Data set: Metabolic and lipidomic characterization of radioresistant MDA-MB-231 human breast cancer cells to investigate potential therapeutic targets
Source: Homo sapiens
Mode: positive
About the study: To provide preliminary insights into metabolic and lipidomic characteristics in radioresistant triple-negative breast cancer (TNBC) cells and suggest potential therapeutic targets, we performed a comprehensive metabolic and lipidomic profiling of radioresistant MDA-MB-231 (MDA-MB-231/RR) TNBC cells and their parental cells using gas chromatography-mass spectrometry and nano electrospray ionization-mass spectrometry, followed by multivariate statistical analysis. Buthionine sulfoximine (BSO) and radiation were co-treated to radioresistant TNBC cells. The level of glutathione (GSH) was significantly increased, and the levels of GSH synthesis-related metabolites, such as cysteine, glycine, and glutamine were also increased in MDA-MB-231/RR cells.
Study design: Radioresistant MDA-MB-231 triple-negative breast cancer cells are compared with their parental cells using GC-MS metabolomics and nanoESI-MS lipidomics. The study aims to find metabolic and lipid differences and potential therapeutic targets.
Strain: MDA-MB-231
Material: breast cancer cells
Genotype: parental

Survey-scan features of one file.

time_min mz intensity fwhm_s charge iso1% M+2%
0.62 746.2 1.9e4 1 - - -
0.62 592.7 3.1e4 10 - - -
0.62 595.1 2.8e4 1 - - -
0.62 718.5 2.3e4 6 - - -
0.62 613.4 2.2e4 2 - - -
0.62 608.1 2.2e4 6 - - -
0.62 623.1 1.8e4 19 - - -
0.62 810.2 1.6e4 1 - - -
0.62 563.2 2.7e4 6 - - -
0.62 579.0 2.5e4 4 - - -
0.62 817.7 2.2e4 2 - - -
0.62 814.7 2.1e4 6 - - -
0.62 578.0 2.0e4 1 - - -
0.62 812.4 1.7e4 4 - - -
0.63 759.6 2.6e4 3 - - -
0.63 833.7 1.8e4 8 - - -
0.63 564.1 1.8e4 10 - - -
0.63 504.6 1.6e4 4 - - -
0.63 608.5 3.1e4 8 - - -
0.63 815.1 2.4e4 3 - - -
0.63 757.8 1.7e4 2 - - -
0.63 780.4 1.7e4 8 - - -
0.63 943.9 1.6e4 2 1 54 -
0.63 791.6 1.6e4 2 - - -
0.63 895.6 2.3e4 13 - - -
0.63 820.6 2.2e4 5 1 65 -
0.63 758.0 2.2e4 4 - - -
0.63 806.8 1.9e4 2 - - -
0.63 641.4 1.8e4 6 - - -
0.63 750.5 1.7e4 1 - - -
0.63 1013.9 2.2e4 2 1 62 -
0.63 576.1 1.9e4 8 - - -
0.63 809.6 1.9e4 7 - - -
0.63 1168.4 1.6e4 2 - - -
0.63 747.2 1.6e4 2 - - -
0.64 798.6 2.2e4 6 - - -
0.64 805.3 2.5e4 3 1 78 -
0.64 810.6 2.1e4 7 - - -
0.64 772.6 2.1e4 10 - - -
0.64 825.0 1.8e4 5 - - -
0.64 792.3 1.7e4 10 - - -
0.64 628.0 1.7e4 3 - - -
0.64 752.5 1.6e4 2 - - -
0.64 703.7 2.1e4 7 - - -
0.64 1035.9 1.9e4 12 - - -
0.64 719.8 1.8e4 6 - - -
0.64 522.8 1.7e4 3 - - -
0.64 1043.8 1.6e4 3 - - -
0.64 758.9 3.0e4 2 - - -
0.64 762.4 2.8e4 7 1 54 -
0.64 532.2 2.6e4 6 1 49 -
0.64 590.4 2.2e4 7 - - -
0.64 718.7 2.1e4 2 - - -
0.64 1169.6 1.8e4 1 - - -
0.64 730.5 1.7e4 6 - - -
0.64 628.7 1.6e4 7 - - -
0.64 615.4 1.6e4 2 - - -
0.64 789.6 2.6e4 2 - - -
0.64 584.9 2.5e4 3 - - -
0.64 1010.0 2.4e4 7 - - -
0.64 704.4 2.0e4 8 - - -
0.64 792.4 1.9e4 7 - - -
0.64 1071.3 1.7e4 6 1 78 -
0.64 1033.1 1.6e4 3 1 77 -
0.65 805.0 3.0e4 12 - - -
0.65 816.8 2.5e4 3 - - -
0.65 615.0 2.3e4 6 - - -
0.65 613.1 2.1e4 5 - - -
0.65 585.2 2.1e4 4 - - -
0.65 822.4 2.1e4 6 - - -
0.65 833.0 2.1e4 2 - - -
0.65 591.1 1.8e4 1 - - -
0.65 577.2 1.7e4 3 - - -
0.65 832.5 2.1e4 9 - - -
0.65 598.9 1.7e4 5 - - -
0.65 686.0 1.6e4 4 - - -
0.65 522.6 1.6e4 17 - - -
0.65 733.2 2.4e4 1 - - -
0.65 1035.8 2.1e4 7 - - -
0.65 703.3 2.0e4 5 - - -
0.65 809.7 1.9e4 7 - - -
0.65 730.7 2.1e4 3 1 48 -
0.65 816.0 2.0e4 5 - - -
0.65 685.2 1.7e4 4 - - -
0.65 1043.0 1.6e4 9 - - -
0.65 748.8 2.3e4 2 - - -
0.65 815.5 2.1e4 3 - - -
0.65 1042.6 2.1e4 5 - - -
0.65 532.5 1.8e4 2 - - -
0.66 798.4 2.2e4 4 - - -
0.66 831.2 1.7e4 4 - - -
0.66 707.7 1.6e4 1 - - -
0.66 774.8 2.5e4 20 - - -
0.66 769.5 2.0e4 8 - - -
0.66 799.0 1.9e4 5 - - -
0.66 630.8 1.8e4 8 - - -
0.66 829.0 1.8e4 4 - - -
0.66 624.3 1.7e4 5 - - -
0.66 1014.2 3.0e4 6 1 36 -
0.66 774.9 2.2e4 3 - - -
0.66 606.7 2.0e4 11 - - -
0.66 735.2 2.0e4 4 - - -
0.66 747.6 2.0e4 2 - - -
0.66 812.6 1.9e4 11 - - -
0.66 824.9 1.9e4 10 - - -
0.66 671.3 1.9e4 7 - - -
0.66 590.8 1.7e4 4 - - -
0.66 1041.4 1.6e4 9 - - -
0.66 606.3 1.6e4 2 - - -
0.66 706.7 1.9e4 2 - - -
0.66 828.1 1.8e4 4 - - -
0.66 831.5 1.8e4 7 - - -
0.66 531.9 1.7e4 1 - - -
0.66 623.9 1.7e4 7 - - -
0.66 616.5 1.6e4 1 - - -
0.66 823.2 2.1e4 3 - - -
0.66 777.0 2.0e4 6 - - -
0.66 797.8 2.0e4 5 - - -
0.66 840.6 1.7e4 4 - - -
0.67 796.5 2.2e4 5 - - -
0.67 768.3 2.2e4 5 - - -
0.67 794.7 2.0e4 4 - - -
0.67 1071.7 2.0e4 1 - - -
0.67 834.3 1.9e4 11 - - -
0.67 614.2 1.6e4 4 - - -
0.67 1008.6 1.6e4 5 - - -
0.67 777.1 1.6e4 9 - - -
0.67 734.7 2.6e4 1 - - -
0.67 810.5 2.4e4 8 - - -
0.67 762.7 2.1e4 0 - - -
0.67 611.7 1.9e4 2 - - -
0.67 895.2 1.8e4 7 - - -
0.67 1034.6 1.7e4 7 - - -
0.67 1168.3 1.7e4 4 1 103 -
0.67 687.3 1.8e4 12 1 64 -
0.67 795.4 1.7e4 4 - - -
0.67 806.7 1.6e4 2 1 56 -
0.67 592.9 3.2e4 2 - - -
0.67 508.6 1.9e4 5 - - -
0.67 1072.5 1.7e4 13 - - -
0.67 822.2 1.7e4 7 - - -
0.67 1169.9 1.7e4 1 - - -
0.67 578.8 2.8e4 7 - - -
0.67 783.5 2.4e4 5 - - -
0.67 809.2 2.0e4 12 - - -
0.67 775.6 1.9e4 3 - - -
0.67 772.8 1.8e4 4 - - -
0.67 757.9 1.7e4 2 - - -
0.67 840.9 1.6e4 6 - - -
0.68 579.9 2.0e4 9 - - -
0.68 750.3 1.7e4 6 - - -
0.68 823.6 1.7e4 1 - - -
0.68 632.7 1.6e4 6 - - -
0.68 707.5 1.6e4 5 - - -
0.68 816.8 2.6e4 1 - - -
0.68 613.1 2.2e4 2 - - -
0.68 797.5 1.7e4 4 - - -
0.68 754.5 1.7e4 10 - - -
0.68 744.4 1.6e4 7 - - -
0.68 616.9 1.6e4 6 - - -
0.68 895.6 2.1e4 11 - - -
0.68 733.2 2.0e4 2 - - -
0.68 705.6 1.9e4 7 - - -
0.68 577.2 1.8e4 5 - - -
0.68 780.4 1.8e4 4 - - -
0.68 703.9 1.6e4 1 - - -
0.68 799.8 2.8e4 3 - - -
0.68 578.1 2.6e4 6 - - -
0.68 775.0 2.0e4 2 - - -
0.68 719.2 2.0e4 1 - - -
0.68 692.4 1.7e4 5 - - -
0.68 986.3 1.7e4 9 - - -
0.68 1033.3 1.6e4 9 - - -
0.68 718.5 2.9e4 6 - - -
0.68 594.4 2.6e4 2 - - -
0.68 703.5 2.2e4 5 - - -
0.68 824.2 2.0e4 11 - - -
0.68 849.2 1.9e4 1 - - -
0.68 813.5 1.7e4 6 - - -
0.68 612.7 1.7e4 4 - - -
0.68 784.2 1.7e4 1 - - -
0.69 808.3 2.4e4 2 - - -
0.69 626.8 2.3e4 9 1 57 -
0.69 642.1 1.6e4 6 - - -
0.69 833.5 1.6e4 2 - - -
0.69 774.0 1.6e4 5 - - -
0.69 609.5 2.7e4 2 - - -
0.69 790.9 2.2e4 2 - - -
0.69 1014.2 2.2e4 3 - - -
0.69 1041.4 2.1e4 3 1 84 -
0.69 790.3 2.1e4 8 - - -
0.69 790.3 2.0e4 4 - - -
0.69 811.5 2.0e4 6 - - -
0.69 576.7 2.4e4 10 - - -
0.69 522.7 2.0e4 2 1 51 -
0.69 1037.1 1.9e4 6 - - -
0.69 596.3 1.6e4 1 - - -
0.69 735.7 1.8e4 4 - - -
0.69 735.5 1.8e4 10 - - -
0.69 1073.0 1.8e4 4 - - -
0.69 1020.0 1.7e4 1 - - -
0.69 623.6 1.7e4 16 - - -
0.69 706.5 2.6e4 11 - - -
0.69 762.8 2.5e4 2 - - -
0.69 833.2 2.3e4 5 - - -
0.69 811.8 2.1e4 6 - - -
0.69 836.6 1.9e4 2 - - -
0.69 1168.2 1.6e4 6 - - -
0.70 1168.5 2.3e4 2 1 70 -
0.70 810.6 2.1e4 5 - - -
0.70 794.5 2.0e4 3 - - -
0.70 579.9 2.0e4 2 - - -
0.70 1035.3 1.9e4 2 - - -
0.70 822.9 1.8e4 2 - - -
0.70 960.2 1.6e4 1 - - -
0.70 614.6 1.6e4 3 - - -
0.70 504.5 1.6e4 3 - - -
0.70 783.4 2.6e4 2 - - -
0.70 615.2 2.1e4 3 - - -
0.70 607.5 2.0e4 3 - - -
0.70 805.4 1.9e4 4 - - -
0.70 747.7 1.9e4 1 - - -
0.70 640.4 1.7e4 9 - - -
0.70 1057.9 1.6e4 4 - - -
0.70 816.4 2.7e4 4 - - -
0.70 585.2 2.1e4 4 - - -
0.70 772.5 2.1e4 1 1 70 -
0.70 910.5 1.8e4 1 - - -
0.70 1039.4 1.7e4 4 - - -
0.70 813.2 1.6e4 10 - - -
0.70 575.6 1.6e4 3 - - -
0.70 673.6 2.5e4 1 - - -
0.70 984.9 1.9e4 8 - - -
0.70 591.1 1.8e4 8 - - -
0.70 523.0 1.6e4 7 - - -
0.70 779.1 1.6e4 2 - - -
0.70 762.5 2.9e4 6 - - -
0.70 639.2 1.7e4 8 - - -
0.70 690.5 1.7e4 2 - - -
0.70 793.0 1.6e4 1 - - -
0.71 814.7 2.3e4 6 - - -
0.71 824.5 2.2e4 8 - - -
0.71 766.5 2.0e4 2 - - -
0.71 1054.6 1.6e4 6 - - -
0.71 815.4 2.2e4 3 - - -
0.71 985.4 2.2e4 14 - - -
0.71 748.5 2.0e4 11 - - -
0.71 624.6 2.0e4 3 - - -
0.71 777.6 1.8e4 2 - - -
0.71 1009.6 3.0e4 7 - - -
0.71 809.4 2.4e4 7 - - -
0.71 684.2 2.0e4 7 - - -
0.71 799.4 1.7e4 1 - - -
0.71 831.1 1.6e4 3 - - -
0.71 578.6 2.9e4 11 - - -
0.71 768.5 2.5e4 6 - - -
0.71 832.8 2.4e4 9 1 81 -
0.71 774.8 2.2e4 20 - - -
0.71 832.1 2.0e4 2 - - -
0.71 1060.8 2.0e4 2 - - -
0.71 1071.6 1.9e4 4 - - -
0.71 623.5 1.8e4 2 - - -
0.71 580.6 1.6e4 6 - - -
0.72 608.9 3.1e4 5 - - -
0.72 1014.3 2.6e4 4 1 56 -
0.72 596.1 2.1e4 11 - - -
0.72 585.0 1.9e4 1 - - -
0.72 792.5 1.9e4 4 - - -
0.72 783.0 1.9e4 2 - - -
0.72 814.5 1.8e4 6 - - -
0.72 703.2 1.7e4 3 - - -
0.72 598.9 1.6e4 6 - - -
0.72 958.8 1.6e4 1 - - -
0.72 720.7 2.9e4 1 1 67 -
0.72 759.4 2.9e4 11 - - -
0.72 805.3 2.5e4 2 - - -
0.72 532.0 2.4e4 3 - - -
0.72 810.5 2.4e4 6 - - -
0.72 748.5 2.3e4 5 1 58 -
0.72 592.2 2.1e4 7 - - -
0.72 1036.2 2.1e4 5 - - -
0.72 1043.6 1.6e4 7 - - -
0.72 826.2 1.6e4 4 - - -
0.72 759.9 2.6e4 1 - - -
0.72 704.6 2.1e4 7 - - -
0.72 826.8 1.7e4 8 1 76 -
0.72 607.5 1.7e4 1 - - -
0.72 785.2 2.7e4 11 - - -
0.72 733.8 2.5e4 1 - - -
0.72 783.6 2.1e4 6 - - -
0.72 747.4 1.8e4 9 - - -
0.72 778.1 1.7e4 1 - - -
0.72 640.8 1.7e4 12 - - -
0.73 608.3 2.9e4 4 - - -
0.73 817.8 2.5e4 1 - - -
0.73 598.8 1.9e4 7 - - -
0.73 985.9 1.7e4 1 - - -
0.73 564.1 1.6e4 6 - - -
0.73 820.3 3.1e4 2 - - -
0.73 624.9 2.7e4 16 - - -
0.73 623.0 2.0e4 4 - - -
0.73 810.8 2.0e4 1 - - -
0.73 735.5 1.8e4 4 - - -
0.73 624.2 1.8e4 11 - - -
0.73 1169.2 1.8e4 3 - - -
0.73 763.5 1.8e4 11 - - -
0.73 640.2 1.8e4 8 - - -
0.73 836.3 1.7e4 6 - - -
0.73 744.8 1.7e4 1 - - -
0.73 818.0 2.8e4 5 - - -
0.73 895.9 2.4e4 3 1 52 -
0.73 591.0 2.2e4 8 - - -
0.73 796.8 1.8e4 9 - - -
0.73 707.7 1.6e4 3 - - -
0.73 816.5 2.4e4 5 - - -
0.73 1088.4 1.6e4 5 - - -
0.73 649.0 1.6e4 3 - - -
0.73 643.0 1.6e4 7 - - -
0.73 613.9 1.6e4 1 - - -
0.73 790.1 2.4e4 12 - - -
0.73 776.4 2.3e4 4 - - -
0.73 703.7 1.8e4 1 - - -
0.73 577.4 1.7e4 6 - - -
0.73 508.8 1.7e4 1 - - -
0.74 632.9 1.7e4 7 - - -
0.74 628.2 1.6e4 1 - - -
0.74 1054.8 1.6e4 1 1 92 -
0.74 576.4 2.4e4 9 - - -
0.74 579.1 2.2e4 1 - - -
0.74 719.4 2.1e4 4 - - -
0.74 1071.7 1.9e4 8 - - -
0.74 792.3 1.8e4 2 - - -
0.74 692.5 1.8e4 5 - - -
0.74 1056.8 1.8e4 1 - - -
0.74 622.8 1.7e4 2 - - -
0.74 718.5 2.6e4 5 - - -
0.74 612.9 2.2e4 4 - - -
0.74 1035.1 1.9e4 5 - - -
0.74 630.9 1.8e4 7 - - -
0.74 684.9 1.8e4 4 - - -
0.74 836.3 1.8e4 11 - - -
0.74 791.3 1.6e4 7 - - -
0.74 684.1 1.6e4 2 - - -
0.74 508.6 2.5e4 4 - - -
0.74 744.5 1.7e4 6 - - -
0.74 595.3 3.2e4 2 - - -
0.74 759.1 2.9e4 5 - - -
0.74 816.8 2.8e4 4 - - -
0.74 783.7 2.2e4 1 - - -
0.74 796.6 1.7e4 5 - - -
0.74 579.8 1.7e4 4 - - -
0.74 730.5 1.7e4 6 - - -
0.75 759.6 3.1e4 7 - - -
0.75 585.1 2.5e4 7 - - -
0.75 563.4 2.2e4 1 - - -
0.75 935.0 1.8e4 1 - - -
0.75 642.3 1.7e4 7 - - -
0.75 896.6 1.6e4 2 - - -
0.75 563.2 2.9e4 11 - - -
0.75 706.5 2.6e4 6 - - -
0.75 1036.4 2.6e4 3 - - -
0.75 578.3 2.2e4 5 - - -
0.75 814.9 2.1e4 3 - - -
0.75 811.4 1.7e4 5 - - -
0.75 831.3 1.7e4 1 - - -
0.75 829.9 1.6e4 1 - - -
0.75 685.0 1.8e4 8 - - -
0.75 835.1 1.7e4 2 - - -
0.75 798.5 1.9e4 9 - - -
0.75 532.6 1.9e4 3 - - -
0.75 778.4 1.7e4 3 - - -
0.75 797.5 1.6e4 1 - - -
0.75 734.8 2.9e4 2 - - -
0.75 623.0 2.0e4 12 - - -
0.75 815.4 2.0e4 3 - - -
0.75 590.4 1.6e4 3 - - -
0.76 522.0 1.6e4 4 - - -
0.76 639.6 1.6e4 3 - - -
0.76 985.4 2.8e4 6 - - -
0.76 762.5 2.7e4 3 - - -
0.76 1036.8 2.3e4 10 - - -
0.76 686.0 1.7e4 3 - - -
0.76 1072.2 1.7e4 11 - - -
0.76 596.3 1.6e4 1 - - -
0.76 783.4 2.1e4 5 - - -
0.76 832.4 1.8e4 2 - - -
0.76 750.5 1.6e4 5 - - -
0.76 828.2 1.7e4 1 - - -
0.76 985.7 1.7e4 1 - - -
0.76 626.6 2.5e4 18 - - -
0.76 1169.3 1.9e4 6 - - -
0.76 773.3 1.8e4 4 - - -
0.77 592.8 3.2e4 8 - - -
0.77 733.8 2.3e4 1 - - -
0.77 823.4 2.1e4 7 - - -
0.77 615.0 2.1e4 5 - - -
0.77 796.6 1.8e4 12 - - -
0.77 817.4 3.2e4 6 - - -
0.77 585.3 2.2e4 6 - - -
0.77 986.5 2.1e4 1 - - -
